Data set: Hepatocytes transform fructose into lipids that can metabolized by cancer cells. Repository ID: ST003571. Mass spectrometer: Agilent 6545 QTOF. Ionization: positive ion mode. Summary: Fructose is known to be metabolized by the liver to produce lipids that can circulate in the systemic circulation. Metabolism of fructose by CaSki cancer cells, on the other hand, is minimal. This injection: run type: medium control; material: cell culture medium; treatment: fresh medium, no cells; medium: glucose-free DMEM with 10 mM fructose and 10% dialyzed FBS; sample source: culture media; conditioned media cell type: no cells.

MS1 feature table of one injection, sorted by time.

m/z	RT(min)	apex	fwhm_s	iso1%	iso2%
502.4	23.97	3.9e2	3	-	-
792.6	23.97	3.7e2	5	-	-
855.7	23.98	6.0e2	4	63	-
894.8	23.98	3.9e2	4	91	-
239.2	23.99	4.0e2	5	-	-
934.9	23.99	3.6e2	3	-	-
960.9	23.99	3.4e2	4	-	-
881.8	24.00	6.3e2	5	52	-
972.9	24.01	5.8e2	6	78	-
907.8	24.01	4.3e2	5	-	-
722.5	24.02	3.1e2	5	-	-
529.4	24.05	3.3e2	6	-	-
1500.4	24.05	3.8e2	2	-	-
805.5	24.05	2.6e2	7	-	-
634.5	24.07	2.9e2	5	-	-
719.6	24.08	5.2e2	5	56	-
1525.4	24.08	3.5e2	4	147	-
908.6	24.09	3.5e2	9	-	-
672.4	24.10	3.4e2	14	-	-
864.6	24.12	3.2e2	4	-	-
482.4	24.12	3.2e2	6	-	-
820.5	24.12	2.8e2	5	-	-
239.2	24.13	4.1e2	5	-	-
792.6	24.15	3.5e2	12	-	-
980.6	24.15	3.1e2	5	-	-
678.5	24.15	3.0e2	4	-	-
1574.4	24.16	2.8e2	2	-	-
1600.4	24.17	3.7e2	3	130	-
371.2	24.17	2.9e2	4	-	-
836.6	24.19	2.7e2	5	-	-
526.4	24.24	3.0e2	7	-	-
852.8	24.27	5.2e2	4	54	-
878.8	24.27	4.9e2	5	63	-
974.9	24.28	4.1e2	3	-	-
948.9	24.28	3.7e2	3	-	-
949.9	24.29	4.0e2	2	-	-
904.8	24.29	4.4e2	5	-	-
905.8	24.29	4.4e2	3	-	-
922.9	24.29	3.9e2	4	-	-
717.6	24.29	3.6e2	3	-	-
